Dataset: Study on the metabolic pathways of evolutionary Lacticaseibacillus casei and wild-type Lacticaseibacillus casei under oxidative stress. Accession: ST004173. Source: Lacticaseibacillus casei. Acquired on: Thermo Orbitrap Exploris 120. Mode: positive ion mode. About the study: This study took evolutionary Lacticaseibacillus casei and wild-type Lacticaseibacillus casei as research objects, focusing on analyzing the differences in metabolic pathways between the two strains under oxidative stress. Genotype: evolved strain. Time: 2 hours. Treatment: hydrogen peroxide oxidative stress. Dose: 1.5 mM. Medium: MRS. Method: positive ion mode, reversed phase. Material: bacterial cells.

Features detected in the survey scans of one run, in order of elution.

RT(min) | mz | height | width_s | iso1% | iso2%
1.08 | 166.1205 | 1.9e6 | 2 | - | -
1.08 | 391.5266 | 1.9e6 | 3 | 49 | -
1.08 | 372.1878 | 1.3e7 | 4 | 15 | -
1.08 | 306.1661 | 9.6e6 | 2 | 19 | -
1.08 | 300.1442 | 4.7e6 | 2 | - | -
1.08 | 542.2570 | 4.3e6 | 3 | 24 | -
1.08 | 489.2305 | 3.6e6 | 2 | - | -
1.08 | 286.1510 | 3.1e6 | 2 | - | -
1.08 | 422.2143 | 2.3e6 | 2 | - | -
1.08 | 378.0811 | 2.1e6 | 3 | - | -
1.08 | 230.1022 | 2.1e6 | 2 | - | -
1.08 | 242.1862 | 1.9e6 | 2 | - | -
1.09 | 345.2246 | 4.9e6 | 2 | - | -
1.09 | 270.1924 | 2.3e6 | 2 | - | -
1.09 | 259.0924 | 1.5e7 | 2 | 11 | -
1.09 | 318.1660 | 1.0e7 | 2 | - | -
1.09 | 232.1291 | 9.3e6 | 3 | 14 | -
1.09 | 98.5120 | 9.3e6 | 3 | - | -
1.09 | 299.1715 | 8.3e6 | 1 | 25 | -
1.09 | 428.2616 | 8.0e6 | 2 | 20 | -
1.09 | 334.6774 | 7.2e6 | 1 | 10 | -
1.09 | 110.0200 | 7.1e6 | 6 | - | -
1.09 | 348.1766 | 6.0e6 | 2 | - | -
1.09 | 327.1662 | 4.6e6 | 3 | - | -
1.09 | 289.1507 | 4.5e6 | 2 | - | -
1.09 | 288.2030 | 4.4e6 | 2 | - | -
1.09 | 176.0918 | 4.2e6 | 2 | - | -
1.09 | 329.1933 | 4.2e6 | 2 | - | -
1.09 | 320.1818 | 4.1e6 | 2 | - | -
1.09 | 279.1372 | 3.9e6 | 2 | - | -
1.09 | 159.1128 | 3.6e6 | 2 | - | -
1.09 | 180.1362 | 3.4e6 | 2 | 27 | -
1.09 | 317.2184 | 3.2e6 | 2 | - | -
1.09 | 646.2681 | 2.8e6 | 1 | - | -
1.09 | 187.6235 | 2.8e6 | 2 | - | -
1.09 | 329.1819 | 2.7e6 | 2 | 32 | -
1.09 | 258.1446 | 2.1e6 | 4 | - | -
1.10 | 577.2464 | 1.1e7 | 2 | 27 | -
1.10 | 402.1983 | 1.0e7 | 2 | 13 | -
1.10 | 364.0653 | 9.2e6 | 2 | 10 | -
1.10 | 290.1710 | 8.6e6 | 2 | 14 | -
1.10 | 270.1560 | 8.6e6 | 2 | - | -
1.10 | 171.0764 | 8.1e6 | 1 | - | -
1.10 | 107.5993 | 7.6e6 | 1 | - | -
1.10 | 209.1281 | 7.4e6 | 2 | 11 | -
1.10 | 202.6231 | 5.7e6 | 2 | 17 | -
1.10 | 388.1829 | 4.9e6 | 1 | - | -
1.10 | 388.2073 | 3.9e6 | 2 | - | -
1.10 | 130.6021 | 2.9e6 | 2 | - | -
1.10 | 338.1377 | 2.8e6 | 1 | - | -
1.10 | 181.1259 | 2.7e6 | 2 | - | -
1.10 | 381.1868 | 2.7e6 | 2 | - | -
1.10 | 376.1710 | 2.3e6 | 1 | - | -
1.10 | 345.2130 | 2.3e6 | 2 | - | -
1.10 | 236.6416 | 1.9e6 | 1 | - | -
1.10 | 243.0974 | 1.3e7 | 2 | 11 | -
1.10 | 357.1767 | 5.8e6 | 2 | 22 | -
1.10 | 457.7204 | 2.1e6 | 2 | - | -
1.11 | 276.1552 | 9.8e6 | 5 | 11 | 10
1.11 | 414.1982 | 9.1e6 | 3 | 16 | -
1.11 | 422.2497 | 6.0e6 | 5 | 23 | -
1.11 | 390.1870 | 2.3e6 | 2 | - | -
1.11 | 631.2690 | 2.0e6 | 4 | - | -
1.11 | 129.1022 | 8.7e6 | 1 | - | -
1.11 | 345.1768 | 7.0e6 | 3 | 15 | -
1.11 | 311.1237 | 6.9e6 | 2 | 17 | -
1.11 | 434.7172 | 5.1e6 | 2 | 36 | -
1.11 | 374.1919 | 3.0e6 | 1 | - | -
1.12 | 152.0567 | 1.5e7 | 2 | - | -
1.12 | 406.2065 | 7.8e6 | 3 | 41 | -
1.12 | 450.7122 | 2.4e6 | 2 | 48 | -
1.12 | 561.2516 | 2.1e6 | 3 | - | -
1.12 | 494.2357 | 2.1e6 | 1 | - | -
1.12 | 157.0971 | 4.9e6 | 4 | - | -
1.12 | 209.6366 | 3.5e6 | 3 | - | -
1.12 | 355.1975 | 3.3e6 | 3 | - | -
1.12 | 87.0935 | 3.1e6 | 2 | - | -
1.12 | 143.0814 | 2.5e6 | 2 | - | -
1.12 | 138.0913 | 1.5e7 | 3 | 8 | -
1.12 | 400.1826 | 8.9e6 | 2 | 14 | -
1.12 | 641.3365 | 7.8e6 | 2 | 33 | -
1.12 | 552.1796 | 5.1e6 | 2 | 27 | -
1.12 | 248.1371 | 3.9e6 | 3 | 33 | -
1.12 | 80.0495 | 2.2e6 | 2 | - | -
1.13 | 537.1688 | 1.4e7 | 1 | 25 | -
1.13 | 272.1604 | 7.7e6 | 3 | 11 | -
1.13 | 406.1720 | 6.6e6 | 1 | 16 | -
1.13 | 443.1884 | 5.1e6 | 2 | 24 | -
1.13 | 337.1606 | 3.7e6 | 4 | - | -
1.13 | 495.2659 | 2.9e6 | 2 | 33 | -
1.13 | 389.2027 | 3.0e6 | 2 | - | -
1.13 | 487.2148 | 2.3e6 | 4 | 35 | -
1.13 | 395.2026 | 1.9e6 | 3 | - | -
1.14 | 359.1708 | 3.9e6 | 2 | 34 | -
1.14 | 213.9797 | 2.3e6 | 3 | - | -
1.14 | 215.1026 | 2.3e6 | 3 | - | -
1.14 | 607.7734 | 3.4e6 | 3 | 78 | -
1.15 | 347.1926 | 9.1e6 | 2 | 14 | -
1.15 | 320.1817 | 3.0e6 | 2 | - | -
1.15 | 201.6265 | 2.6e6 | 2 | - | -
1.15 | 562.2347 | 2.5e6 | 3 | - | -
1.15 | 317.1821 | 5.5e6 | 2 | 15 | -
1.15 | 132.0656 | 4.3e6 | 2 | - | -
1.15 | 113.9637 | 2.0e6 | 2 | - | -
1.15 | 161.1032 | 1.9e6 | 2 | - | -
1.16 | 201.0870 | 1.4e7 | 2 | 9 | -
1.16 | 100.0757 | 1.4e7 | 2 | - | -
1.16 | 264.6606 | 1.4e7 | 2 | 27 | -
1.16 | 98.5120 | 9.4e6 | 3 | - | -
1.16 | 159.1128 | 8.6e6 | 2 | 15 | -
1.16 | 110.0200 | 7.0e6 | 3 | - | -
1.16 | 288.2031 | 5.3e6 | 2 | 14 | -
1.16 | 392.2034 | 4.7e6 | 2 | 28 | -
1.16 | 364.1616 | 3.7e6 | 3 | 25 | -
1.16 | 188.1155 | 3.6e6 | 1 | - | -
1.16 | 165.0546 | 3.5e6 | 3 | - | -
1.16 | 228.1161 | 3.3e6 | 2 | 26 | -
1.16 | 186.9562 | 2.8e6 | 3 | - | -
1.16 | 183.6104 | 2.8e6 | 3 | - | -
1.16 | 111.0202 | 2.7e6 | 3 | - | -
1.16 | 253.1184 | 2.3e6 | 2 | - | -
1.16 | 230.1382 | 1.9e6 | 3 | - | -
1.16 | 260.1604 | 1.5e7 | 2 | 17 | -
1.16 | 290.1711 | 6.8e6 | 1 | - | -
1.16 | 317.2183 | 5.8e6 | 1 | 16 | -
1.16 | 219.1108 | 5.5e6 | 2 | - | -
1.16 | 286.1510 | 5.0e6 | 2 | - | -
1.16 | 374.6897 | 4.7e6 | 2 | - | -
1.16 | 361.1717 | 4.6e6 | 2 | 16 | -
1.16 | 237.1346 | 3.6e6 | 2 | - | -
1.16 | 528.3143 | 2.9e6 | 3 | 29 | -
1.16 | 456.2074 | 2.8e6 | 4 | - | -
1.16 | 408.2343 | 2.7e6 | 2 | - | -
1.16 | 266.1235 | 2.6e6 | 2 | - | -
1.16 | 258.1334 | 2.2e6 | 2 | - | -
1.16 | 687.2945 | 2.1e6 | 4 | 39 | -
1.16 | 455.2253 | 2.1e6 | 2 | - | -
1.16 | 248.1490 | 2.0e6 | 3 | - | -
1.17 | 230.1135 | 1.0e7 | 3 | 10 | -
1.17 | 290.1348 | 2.0e6 | 5 | - | -
1.17 | 332.1816 | 6.7e6 | 2 | - | -
1.18 | 682.3635 | 2.3e6 | 3 | - | -
1.18 | 343.1977 | 5.0e6 | 2 | - | -
1.18 | 87.0935 | 3.2e6 | 3 | - | -
1.19 | 190.1074 | 3.0e6 | 4 | - | -
1.19 | 232.0265 | 2.4e6 | 3 | - | -
1.19 | 393.1797 | 2.3e6 | 3 | - | -
1.19 | 316.1367 | 2.1e6 | 2 | - | -
1.19 | 133.0990 | 1.2e7 | 3 | - | -
1.19 | 448.2106 | 5.2e6 | 2 | 13 | -
1.19 | 578.2971 | 3.3e6 | 2 | - | -
1.19 | 447.2028 | 2.3e6 | 2 | - | -
1.19 | 230.1022 | 2.2e6 | 2 | - | -
1.19 | 386.2034 | 2.1e6 | 3 | - | -
1.19 | 134.1060 | 1.3e7 | 3 | 7 | -
1.20 | 133.1078 | 7.1e6 | 4 | - | -
1.20 | 292.1655 | 4.6e6 | 3 | - | -
1.20 | 134.1088 | 4.1e6 | 3 | - | -
1.20 | 348.1765 | 2.3e6 | 4 | - | -
1.20 | 389.2030 | 3.0e6 | 3 | - | -
1.21 | 100.0756 | 9.6e6 | 1 | - | -
1.21 | 228.1706 | 8.8e6 | 3 | - | -
1.21 | 301.1295 | 4.0e6 | 3 | - | -
1.21 | 487.2512 | 3.3e6 | 3 | - | -
1.21 | 312.1207 | 2.0e6 | 3 | - | -
1.21 | 132.1107 | 9.1e6 | 1 | - | -
1.22 | 132.1097 | 1.2e7 | 4 | - | -
1.22 | 199.1077 | 7.4e6 | 3 | - | -
1.22 | 342.1767 | 2.7e6 | 3 | - | -
1.23 | 361.1719 | 8.5e6 | 3 | 16 | -
1.23 | 306.1661 | 3.8e6 | 3 | 16 | -
1.24 | 313.1745 | 1.2e7 | 3 | 33 | -
1.24 | 233.1132 | 5.0e6 | 3 | 12 | -
1.24 | 250.1530 | 3.1e6 | 3 | 25 | -
1.24 | 387.6909 | 2.1e6 | 3 | - | -
1.24 | 232.1291 | 6.4e6 | 3 | 11 | -
1.24 | 205.1182 | 4.2e6 | 3 | 10 | -
1.24 | 127.0502 | 2.9e6 | 2 | - | -
1.24 | 219.1339 | 2.7e6 | 4 | - | -
1.24 | 98.9842 | 2.3e6 | 21 | - | -
1.25 | 320.1454 | 2.8e6 | 3 | - | -
1.25 | 333.1767 | 2.8e6 | 5 | - | -
1.26 | 118.0863 | 1.4e7 | 34 | - | -
1.26 | 230.1135 | 1.2e7 | 3 | 11 | -
1.26 | 90.0550 | 6.3e6 | 9 | - | -
1.26 | 290.1711 | 6.2e6 | 3 | 15 | -
1.26 | 72.0809 | 3.2e6 | 19 | - | -
1.27 | 100.0757 | 1.5e7 | 3 | - | -
1.27 | 383.2041 | 4.7e6 | 3 | - | -
1.27 | 573.2516 | 4.4e6 | 4 | 28 | 8
1.27 | 345.2497 | 4.0e6 | 3 | 23 | -
1.27 | 347.1927 | 3.2e6 | 3 | 13 | -
1.27 | 116.0707 | 3.0e6 | 19 | - | -
1.27 | 542.2571 | 2.9e6 | 6 | 21 | -
1.27 | 173.1285 | 2.9e6 | 2 | 15 | -
1.27 | 222.6444 | 2.2e6 | 3 | 32 | -
1.27 | 615.2736 | 2.0e6 | 4 | 26 | -
1.28 | 212.1030 | 9.9e6 | 4 | - | -
1.28 | 473.7150 | 8.4e6 | 4 | 50 | -
1.28 | 146.0812 | 3.9e6 | 3 | - | -
